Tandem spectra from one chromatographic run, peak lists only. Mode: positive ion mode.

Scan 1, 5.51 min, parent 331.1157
329.2246 33 / 199.0435 22 / 165.0522 362 / 160.0505 21 /
150.0579 104 / 149.0560 1000 / 122.0282 77 / 121.0243 661 /
105.0296 453

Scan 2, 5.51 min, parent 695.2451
524.2141 20 / 381.1271 34 / 381.0970 28 / 366.1376 228 /
365.1336 1000 / 355.1178 28 / 354.1017 236 / 353.0970 918 /
353.0469 32 / 347.1972 20 / 338.1065 22 / 337.1042 66 /
161.0969 21 / 149.0894 27 / 135.0757 28 / 133.0995 21

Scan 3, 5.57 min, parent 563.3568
563.3525 1000 / 561.3352 618 / 560.3280 86 / 506.3067 83 /
503.2957 127 / 463.2535 101 / 446.9928 82 / 445.2563 145 /
421.2596 91 / 403.2396 134 / 377.2204 86 / 363.2160 134 /
363.1479 108 / 360.1147 103 / 357.2246 85 / 354.1014 167 /
353.0945 625 / 351.2003 84 / 338.2001 95 / 338.1064 145 /
337.1008 386 / 335.9481 81 / 323.2052 89 / 315.0832 90 /
251.1254 130 / 215.1211 163 / 213.1085 99 / 213.0878 87 /
207.0945 94 / 200.1053 86 / 199.0880 112 / 193.1210 84 /
182.0827 107 / 155.1005 81 / 153.0879 146 / 149.0500 109

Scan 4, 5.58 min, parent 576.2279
574.3469 41 / 573.6418 29 / 493.0613 29 / 463.2702 70 /
458.0637 25 / 441.1738 23 / 437.1018 25 / 435.2436 31 /
430.2653 24 / 367.1371 32 / 366.1367 108 / 365.1336 564 /
363.2184 27 / 352.1788 42 / 338.1050 279 / 337.1010 1000 /
336.1235 28 / 335.1878 36 / 329.1617 30 / 311.1172 25 /
294.0417 23 / 285.1247 26 / 275.1255 24 / 262.1083 42 /
261.1464 24 / 261.1067 497 / 259.0975 59 / 249.1567 29 /
227.1250 35 / 225.1326 24 / 219.1124 32 / 151.0719 30 /
125.0971 27 / 105.0273 24 / 99.0413 28 / 79.0478 26

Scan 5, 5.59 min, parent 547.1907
545.3447 41 / 545.2932 26 / 338.1035 193 / 337.1019 1000 /
315.1405 22 / 289.1411 20 / 261.1057 40 / 233.0788 81 /
213.1081 38 / 189.1086 36 / 105.0280 26 / 63.8912 21

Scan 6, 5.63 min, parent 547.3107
545.3454 71 / 359.2026 30 / 338.1073 167 / 337.1029 1000 /
261.1056 25 / 245.1345 43 / 233.0751 79 / 228.1292 22 /
227.1250 27 / 175.0972 21 / 153.0852 27 / 151.0753 22 /
125.0939 28

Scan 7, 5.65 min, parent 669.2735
669.2710 729 / 667.3074 75 / 610.2361 90 / 609.2503 505 /
550.2327 111 / 549.2302 435 / 489.2067 329 / 444.7994 64 /
430.1872 113 / 429.1939 82 / 427.1053 69 / 425.2844 77 /
416.2166 69 / 407.2122 78 / 366.1375 90 / 365.1311 92 /
355.2856 76 / 355.1859 78 / 354.1000 129 / 353.0978 900 /
338.1019 176 / 337.1045 1000 / 333.0142 67 / 323.1677 70 /
311.0764 71 / 309.1483 80 / 300.0806 77 / 289.0905 86 /
180.0676 67 / 175.0301 64 / 169.0946 64 / 150.0334 72 /
144.0637 66 / 143.0766 71 / 128.9485 68 / 107.0797 86

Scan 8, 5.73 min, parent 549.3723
549.3702 289 / 547.3531 277 / 488.3241 23 / 473.2368 34 /
447.2803 21 / 433.2616 32 / 431.2642 24 / 370.7870 20 /
345.2199 24 / 345.1065 26 / 339.2117 35 / 339.1166 26 /
338.1077 224 / 337.9601 27 / 337.1019 1000 / 332.1872 22 /
270.0616 26 / 262.1192 26 / 247.1176 21 / 234.0752 44 /
233.0768 102 / 227.1215 36 / 218.1957 23 / 209.0857 26 /
183.1348 27 / 149.0530 37 / 137.0911 26 / 135.1092 21 /
133.0865 22 / 128.0618 20 / 123.0399 22 / 104.1038 22

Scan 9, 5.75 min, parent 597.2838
597.2852 1000 / 595.3073 166 / 594.3366 93 / 574.3025 95 /
511.2640 89 / 441.1940 107 / 437.2138 227 / 423.1986 314 /
410.1729 84 / 409.1747 187 / 402.0338 89 / 378.1413 96 /
375.2102 83 / 367.1501 78 / 365.1305 180 / 363.2005 91 /
351.2155 110 / 337.1008 317 / 333.2556 104 / 287.1113 171 /
286.1179 95 / 269.1316 106 / 266.0860 88 / 246.1373 107 /
227.1271 80 / 211.0865 116 / 185.0988 83 / 179.0620 137 /
173.1108 143 / 164.9188 85 / 164.0763 77 / 149.0571 77 /
129.0635 78 / 124.0363 89 / 123.0398 83 / 109.0942 84

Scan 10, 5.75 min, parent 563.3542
563.3611 1000 / 561.3647 143 / 561.3296 216 / 561.2651 112 /
560.3291 103 / 546.3650 79 / 506.3029 108 / 505.2669 80 /
503.3314 88 / 494.2112 92 / 464.2098 78 / 461.2798 104 /
447.2680 85 / 424.2138 92 / 421.2521 100 / 420.9864 98 /
419.2155 79 / 387.2209 118 / 377.2271 131 / 371.2070 85 /
365.1257 103 / 363.2179 135 / 363.1687 96 / 352.1137 80 /
337.0989 402 / 317.1350 237 / 310.1779 92 / 273.0542 80 /
233.0786 148 / 225.1140 97 / 203.1784 85 / 184.0677 85 /
178.0741 92 / 113.0909 84 / 110.0657 179 / 109.0595 80

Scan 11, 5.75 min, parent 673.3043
670.2727 96 / 639.0588 72 / 549.2458 76 / 496.2416 82 /
490.2260 77 / 483.2658 86 / 471.1675 71 / 424.2382 73 /
412.2480 76 / 383.0701 81 / 367.1798 77 / 365.1351 209 /
359.1387 71 / 350.1272 95 / 344.6744 86 / 343.1497 72 /
337.1008 275 / 319.1109 83 / 313.2663 105 / 253.1580 167 /
233.0816 98 / 227.1225 108 / 207.1121 87 / 197.1116 85 /
195.0580 76 / 183.0928 91 / 175.1277 90 / 175.0913 86 /
164.0727 131 / 163.1108 89 / 163.0717 1000 / 149.0557 288 /
127.1043 87 / 125.0961 121 / 117.0871 102 / 117.0635 85

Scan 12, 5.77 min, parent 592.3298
539.2805 124 / 503.1455 99 / 475.2959 110 / 436.9847 82 /
432.1777 89 / 407.1617 106 / 397.2149 153 / 393.1879 89 /
387.1947 200 / 371.2012 89 / 369.1896 91 / 365.1306 213 /
361.1887 106 / 338.0985 84 / 337.1010 1000 / 332.9239 82 /
306.1502 86 / 283.1521 81 / 278.1753 106 / 277.1764 743 /
277.1371 275 / 261.1699 120 / 261.1050 196 / 249.0738 120 /
245.1381 84 / 241.1090 118 / 227.1238 495 / 213.1968 81 /
213.1160 183 / 189.1140 116 / 185.0449 81 / 184.0704 82 /
157.0869 103 / 154.0422 87 / 149.0879 85 / 117.0710 121

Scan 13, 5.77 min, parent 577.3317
577.3325 68 / 575.3172 22 / 541.3264 21 / 461.2277 21 /
433.2180 24 / 415.2249 36 / 387.2072 25 / 379.2029 36 /
367.1429 28 / 366.1407 113 / 365.1339 419 / 363.2137 40 /
361.1955 28 / 359.1866 23 / 339.1039 41 / 338.1071 190 /
337.1016 1000 / 321.1236 21 / 293.2049 22 / 293.1748 22 /
279.0827 24 / 263.1185 22 / 262.1103 75 / 261.1067 371 /
249.1464 30 / 233.0695 20 / 228.1264 20 / 227.1261 85 /
213.1150 30 / 185.0728 21 / 171.0938 37 / 151.0067 23 /
139.0742 32 / 125.0949 23

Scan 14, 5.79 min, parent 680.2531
367.1414 26 / 366.1365 243 / 365.1336 1000 / 339.1086 22 /
338.1069 115 / 337.1021 427

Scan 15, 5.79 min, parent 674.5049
674.5039 79 / 639.4696 64 / 623.2361 80 / 567.7288 72 /
528.9792 69 / 508.5908 82 / 467.1169 64 / 443.1812 80 /
370.2910 63 / 365.1351 535 / 364.2147 83 / 363.1895 146 /
357.1931 69 / 354.0867 65 / 350.2587 67 / 337.1059 338 /
333.2028 66 / 275.1698 66 / 185.1269 94 / 177.1047 115 /
175.1245 62 / 175.1056 63 / 173.1250 66 / 171.1210 64 /
168.0786 62 / 165.0865 124 / 164.0734 70 / 163.0712 1000 /
151.0231 84 / 149.0540 386 / 147.0789 83 / 133.0935 63 /
129.0708 62 / 128.0609 70 / 123.0734 67 / 117.0867 236

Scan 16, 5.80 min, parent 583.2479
583.2502 77 / 581.3529 96 / 581.3159 53 / 449.2537 60 /
437.2195 48 / 437.1909 56 / 424.2007 47 / 423.1970 99 /
413.2113 62 / 409.2136 116 / 401.2232 61 / 396.1961 48 /
395.2030 179 / 339.1684 40 / 339.1185 66 / 338.1031 268 /
337.1925 48 / 337.1024 1000 / 337.0561 44 / 326.1847 44 /
307.1784 67 / 285.1169 130 / 269.1367 112 / 267.1540 142 /
265.1805 44 / 245.1115 45 / 241.0775 43 / 215.1065 44 /
211.0962 41 / 199.1373 47 / 189.1082 47 / 185.1507 47 /
177.1268 45 / 177.0550 58 / 137.0567 44 / 133.0950 44

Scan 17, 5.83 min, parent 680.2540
367.1377 34 / 366.1362 266 / 365.1337 1000 / 339.1091 24 /
338.1073 90 / 337.1024 464

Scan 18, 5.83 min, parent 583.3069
583.3021 1000 / 581.3257 249 / 580.3615 81 / 463.2731 82 /
455.1565 74 / 436.0597 76 / 411.2394 83 / 409.2103 98 /
407.0007 74 / 395.1982 316 / 365.1334 105 / 349.2059 74 /
348.2224 86 / 338.1059 330 / 337.1576 125 / 337.1031 990 /
325.2069 81 / 289.0782 77 / 285.1185 77 / 267.1522 123 /
255.1345 79 / 231.0467 104 / 227.1236 307 / 215.1795 81 /
214.1058 96 / 213.1075 169 / 210.1515 96 / 206.1207 77 /
204.1004 122 / 180.1045 76 / 177.1087 90 / 163.1444 86 /
155.1109 86 / 133.0976 91 / 123.0790 79 / 95.0856 92

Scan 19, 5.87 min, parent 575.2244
573.3221 53 / 423.0757 23 / 385.2349 22 / 373.2221 31 /
367.1416 20 / 366.1359 84 / 365.1327 425 / 339.1097 38 /
338.1038 191 / 337.1021 1000 / 335.0816 52 / 331.1824 32 /
328.2017 20 / 321.1994 28 / 286.1194 20 / 265.1312 25 /
262.1180 34 / 261.1064 400 / 259.1212 31 / 259.0856 34 /
245.1342 22 / 243.0913 27 / 227.1327 25 / 125.0928 29 /
123.0775 41 / 97.0626 31 / 95.0793 24

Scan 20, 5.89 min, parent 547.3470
545.3505 68 / 545.2918 33 / 529.3351 42 / 511.3347 27 /
429.2876 22 / 387.2339 66 / 369.2216 37 / 359.2351 55 /
339.1116 25 / 338.1072 215 / 337.1018 1000 / 335.0847 22 /
307.0921 28 / 261.1035 20 / 245.1330 50 / 234.0877 24 /
233.0761 109 / 191.1032 27 / 189.1094 60 / 125.0923 59 /
107.0797 31

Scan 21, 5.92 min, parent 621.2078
619.3754 24 / 435.0775 23 / 338.1002 56 / 337.1017 302 /
309.0977 57 / 308.2234 38 / 308.0960 108 / 307.2183 93 /
307.0905 1000 / 139.1213 21

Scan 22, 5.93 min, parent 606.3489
571.3095 191 / 554.2952 136 / 553.3019 248 / 535.3014 137 /
415.2319 518 / 402.2194 316 / 401.2136 915 / 398.2291 149 /
397.2215 349 / 383.2057 834 / 366.1366 235 / 365.1926 68 /
365.1341 592 / 337.0996 91 / 295.1521 83 / 291.1931 92 /
271.0612 65 / 267.1482 72 / 262.1071 79 / 261.1053 132 /
246.1399 71 / 231.1160 123 / 229.1286 115 / 228.1270 186 /
227.1579 104 / 227.1249 1000 / 213.1093 371 / 190.1121 121 /
189.1075 583 / 175.0931 251 / 171.0973 191 / 157.0845 180 /
139.0711 111 / 125.0891 108 / 107.0819 75 / 97.0976 84

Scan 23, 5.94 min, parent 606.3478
572.3120 110 / 571.3111 226 / 554.3000 343 / 553.3056 348 /
535.2919 211 / 415.2288 367 / 402.2164 195 / 401.2185 626 /
398.2206 212 / 397.2181 649 / 384.2029 114 / 383.2047 542 /
367.1416 109 / 366.1990 104 / 366.1393 240 / 365.1320 680 /
338.1027 103 / 337.0978 408 / 293.1697 149 / 292.1596 107 /
291.1416 90 / 261.1073 321 / 245.1316 122 / 228.1296 161 /
227.1257 1000 / 214.1087 188 / 213.1116 555 / 189.1074 562 /
175.1565 92 / 175.0937 155 / 171.0959 180 / 157.0841 99 /
143.1053 109 / 125.0925 348 / 112.0799 89 / 97.0968 313

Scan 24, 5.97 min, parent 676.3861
471.2510 29 / 453.2449 24 / 397.2153 24 / 366.1346 155 /
365.1339 1000 / 343.1508 25 / 338.1021 58 / 337.1032 556 /
333.1946 24 / 227.1226 21 / 184.0682 20 / 163.0717 61 /
149.0561 25

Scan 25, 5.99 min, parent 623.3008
623.3062 1000 / 621.2951 132 / 583.3150 108 / 563.2097 79 /
437.2137 218 / 435.1994 238 / 417.1964 87 / 392.3258 79 /
379.1146 132 / 369.1953 92 / 365.1313 197 / 355.2741 115 /
338.1027 139 / 337.1003 464 / 324.2605 85 / 308.1958 94 /
307.2168 226 / 307.1500 153 / 307.0863 92 / 293.2000 113 /
285.0984 79 / 280.1875 90 / 279.1216 98 / 270.0957 110 /
261.2131 129 / 261.1491 78 / 257.1083 119 / 233.0726 90 /
227.1286 181 / 212.1079 85 / 211.0907 93 / 209.0766 144 /
193.0792 87 / 170.0728 88 / 165.0147 109 / 149.0505 85

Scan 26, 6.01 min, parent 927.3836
927.3839 1000 / 925.0520 20 / 924.4446 20 / 924.0167 36 /
923.0242 159 / 869.3688 25 / 868.3771 76 / 867.3560 155 /
808.3409 29 / 807.3597 41 / 804.4116 23 / 717.4085 24 /
613.2918 26 / 612.2126 21 / 607.3063 26 / 596.7958 20 /
571.0764 21 / 525.2137 19 / 520.7237 22 / 519.3276 21 /
487.2653 24 / 469.1999 20 / 426.2371 48 / 425.2275 19 /
390.7013 21 / 385.2429 21 / 365.1991 34 / 365.0864 21 /
337.1023 57 / 335.1919 26 / 306.1850 24 / 305.1819 32 /
291.1889 22 / 227.1392 21 / 189.1112 22 / 157.0959 23

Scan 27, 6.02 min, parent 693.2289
664.8519 20 / 498.1745 21 / 446.6709 25 / 419.2512 24 /
401.1822 21 / 389.2104 29 / 386.1342 31 / 381.1215 50 /
380.1144 38 / 379.1127 149 / 379.0767 28 / 369.1013 27 /
365.1317 84 / 353.0741 26 / 351.2206 21 / 351.1744 29 /
349.2331 20 / 339.1084 38 / 338.1081 150 / 337.1027 1000 /
331.1906 20 / 284.8719 26 / 217.0437 33 / 202.1456 21 /
189.1196 21 / 149.0550 39 / 133.1001 30 / 133.0572 34

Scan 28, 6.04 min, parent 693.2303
691.3926 45 / 691.3445 51 / 648.3995 51 / 635.5050 53 /
605.3809 49 / 491.2012 40 / 452.2215 37 / 439.2236 36 /
437.1916 52 / 391.2158 36 / 388.8929 38 / 381.1306 92 /
379.1127 249 / 372.7352 38 / 365.1361 155 / 365.0936 92 /
348.8431 46 / 345.2919 43 / 340.1706 38 / 339.1065 49 /
338.1015 115 / 337.1005 1000 / 335.2183 55 / 319.1713 44 /
315.1168 43 / 308.6708 50 / 259.1725 41 / 228.0916 43 /
217.0448 78 / 211.1480 56 / 206.0970 40 / 184.0703 57 /
179.1246 37 / 155.0800 49 / 149.0919 62 / 133.0424 52

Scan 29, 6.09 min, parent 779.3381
727.5168 67 / 683.3030 49 / 663.3147 53 / 574.8187 52 /
520.2963 55 / 517.8415 54 / 511.2903 47 / 468.2897 69 /
461.3052 48 / 457.2500 59 / 438.1968 201 / 437.1900 1000 /
385.1437 49 / 366.2324 56 / 365.1287 97 / 361.7048 54 /
339.2006 52 / 339.1076 46 / 337.0943 57 / 311.1219 51 /
287.1620 45 / 279.1694 120 / 247.0543 51 / 245.8678 46 /
223.1504 61 / 221.1455 50 / 217.1424 54 / 183.1191 55 /
155.1020 51 / 152.1131 56 / 149.0907 48 / 147.1152 53 /
139.0740 49 / 136.0677 46 / 133.0823 47 / 107.0831 49

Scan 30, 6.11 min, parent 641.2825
641.2789 1000 / 583.2653 85 / 581.2642 89 / 523.4344 68 /
472.2036 119 / 471.1852 334 / 471.1354 81 / 454.1819 189 /
453.1769 938 / 415.2189 78 / 415.1689 214 / 409.2071 87 /
403.2165 93 / 397.1673 96 / 381.1226 75 / 358.2186 63 /
337.1041 355 / 331.1976 125 / 326.1976 69 / 325.1988 107 /
281.1029 75 / 263.0767 262 / 259.1599 68 / 251.1776 68 /
228.1300 109 / 227.1249 399 / 223.2048 64 / 213.1082 140 /
200.1767 65 / 200.1432 70 / 199.1528 90 / 195.1085 71 /
189.1042 106 / 183.1318 70 / 145.1032 111 / 97.0608 61

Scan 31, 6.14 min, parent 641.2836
641.2801 1000 / 639.3426 116 / 638.2369 93 / 621.3613 103 /
581.2580 100 / 560.0122 99 / 473.0160 89 / 471.1876 439 /
461.2191 213 / 458.3896 101 / 457.1511 98 / 454.1753 95 /
453.1784 562 / 416.1656 112 / 415.1692 385 / 402.1902 92 /
397.2242 151 / 365.1563 95 / 337.1031 464 / 331.1817 98 /
325.1958 390 / 311.2210 110 / 311.1170 88 / 301.1289 137 /
283.0117 149 / 277.1421 103 / 263.0824 100 / 228.1311 174 /
227.1249 533 / 221.0841 88 / 199.1464 224 / 193.1138 91 /
164.9152 102 / 144.1155 107 / 126.0969 95 / 99.0772 97

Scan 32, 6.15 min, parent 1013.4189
1013.4180 1000 / 1011.4697 20 / 1009.4784 27 / 955.3831 18 /
954.3972 71 / 953.4202 75 / 873.4003 22 / 754.3882 22 /
749.9766 18 / 719.4102 26 / 702.3785 18 / 667.4157 23 /
657.7799 19 / 655.3456 18 / 651.7581 23 / 631.3157 38 /
605.3167 19 / 572.2919 23 / 571.3055 30 / 562.3333 18 /
530.2770 19 / 511.2578 22 / 451.2422 33 / 402.2391 20 /
392.2285 18 / 384.2476 19 / 376.1953 18 / 365.1461 20 /
338.0976 22 / 337.1053 30 / 330.2226 18 / 314.1609 20 /
273.1638 19 / 195.0923 33 / 163.1087 21 / 153.0862 19

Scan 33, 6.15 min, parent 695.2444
383.1376 35 / 382.1339 225 / 381.1289 1000 / 338.1043 69 /
337.1017 257

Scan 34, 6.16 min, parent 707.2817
705.1950 36 / 551.2161 25 / 428.8220 22 / 408.0530 30 /
397.2039 22 / 396.1702 22 / 395.1672 216 / 395.0988 39 /
381.1186 43 / 375.1823 28 / 372.2509 26 / 370.0678 24 /
367.1462 53 / 366.1350 194 / 365.1336 1000 / 361.8673 26 /
339.1025 26 / 338.1056 58 / 337.1047 127 / 334.9312 22 /
309.1221 28 / 275.1959 22 / 269.1538 21 / 265.1240 27 /
229.1671 22 / 195.0828 23 / 184.0733 40 / 183.1169 32 /
182.0982 25 / 166.0846 33 / 166.0668 22 / 149.0563 26 /
133.0887 25 / 115.0739 28 / 109.0616 26 / 87.0401 24

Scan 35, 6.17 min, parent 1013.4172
1013.4162 1000 / 1011.4894 23 / 955.3940 17 / 954.4019 18 /
953.4872 21 / 953.4077 71 / 872.3896 19 / 802.5917 14 /
761.3925 15 / 752.3473 20 / 706.3759 21 / 632.3037 28 /
631.3314 13 / 572.2796 15 / 571.2955 16 / 545.2585 15 /
515.2421 13 / 513.2787 19 / 512.2733 22 / 511.2661 15 /
491.0322 14 / 453.2580 21 / 452.2508 19 / 451.2383 34 /
391.2274 23 / 358.1935 13 / 338.1076 19 / 337.1007 18 /
331.2006 41 / 315.1533 14 / 293.2068 13 / 261.2360 13 /
207.1319 14 / 161.0671 14 / 155.0889 13 / 133.0966 27

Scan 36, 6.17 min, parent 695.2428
383.1299 43 / 382.1323 163 / 381.1925 23 / 381.1279 1000 /
365.1354 33 / 338.1058 51 / 337.1013 252 / 311.1269 22

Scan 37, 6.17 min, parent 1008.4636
1008.4705 803 / 953.3864 454 / 932.4338 199 / 931.4058 241 /
873.3856 177 / 872.3926 208 / 871.3753 421 / 812.3801 205 /
811.3680 554 / 751.3478 485 / 692.3250 177 / 691.3348 434 /
641.3555 203 / 631.3102 390 / 597.6228 172 / 589.3267 188 /
572.2853 255 / 571.2852 1000 / 512.2742 377 / 511.2617 499 /
510.1914 196 / 469.2540 189 / 452.2427 346 / 451.2440 444 /
431.7765 180 / 409.2402 330 / 392.2255 227 / 391.2286 444 /
350.2239 188 / 332.2031 382 / 331.2014 639 / 273.1640 308 /
261.1539 344 / 239.1386 175 / 175.1098 193 / 95.0444 375

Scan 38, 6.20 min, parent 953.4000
953.3939 1000 / 863.3739 64 / 764.3115 68 / 719.4312 66 /
690.3010 67 / 671.5811 95 / 669.3735 64 / 654.3414 90 /
651.3451 81 / 643.3102 64 / 641.2866 85 / 640.3159 72 /
639.3104 119 / 636.1340 75 / 603.3699 69 / 588.6763 65 /
549.2631 67 / 504.3070 70 / 392.2314 70 / 391.2296 80 /
389.9264 79 / 358.2126 72 / 337.1019 80 / 325.1774 66 /
318.2888 72 / 315.1792 67 / 312.1372 93 / 299.8404 65 /
284.1912 70 / 278.1650 90 / 263.1976 69 / 244.1570 64 /
231.1327 88 / 201.1274 66 / 149.0909 68 / 128.0556 82

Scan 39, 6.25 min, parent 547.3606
545.3461 125 / 516.7878 38 / 431.2772 22 / 410.7107 24 /
338.1063 209 / 337.3406 23 / 337.1022 1000 / 311.1302 23 /
285.0636 22 / 233.0758 154 / 188.1061 26 / 167.0780 25 /
165.1160 21 / 144.0825 21 / 131.0821 24 / 126.0615 26

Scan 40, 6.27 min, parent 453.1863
453.1859 1000 / 427.1415 50 / 420.8582 62 / 393.2019 82 /
369.0746 53 / 365.2052 48 / 343.2099 66 / 337.0946 68 /
331.2116 52 / 317.1746 53 / 303.2317 51 / 294.9059 77 /
279.1014 55 / 270.3027 57 / 257.0596 79 / 240.8820 79 /
239.1064 94 / 236.1234 47 / 232.1516 71 / 232.1041 50 /
231.1725 57 / 225.1073 60 / 225.0593 54 / 199.1036 69 /
187.1390 61 / 181.0344 58 / 180.8882 53 / 177.0929 52 /
177.0178 79 / 161.0932 72 / 145.0573 49 / 135.0768 49 /
132.1176 111 / 127.0679 76 / 117.0668 52 / 109.1093 53

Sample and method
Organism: Homo sapiens
Acquired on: maXis
Study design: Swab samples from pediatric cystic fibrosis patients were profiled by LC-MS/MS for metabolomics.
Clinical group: pediatric cystic fibrosis
Method: maXis LC-MS/MS
Data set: Pediatric CF samples
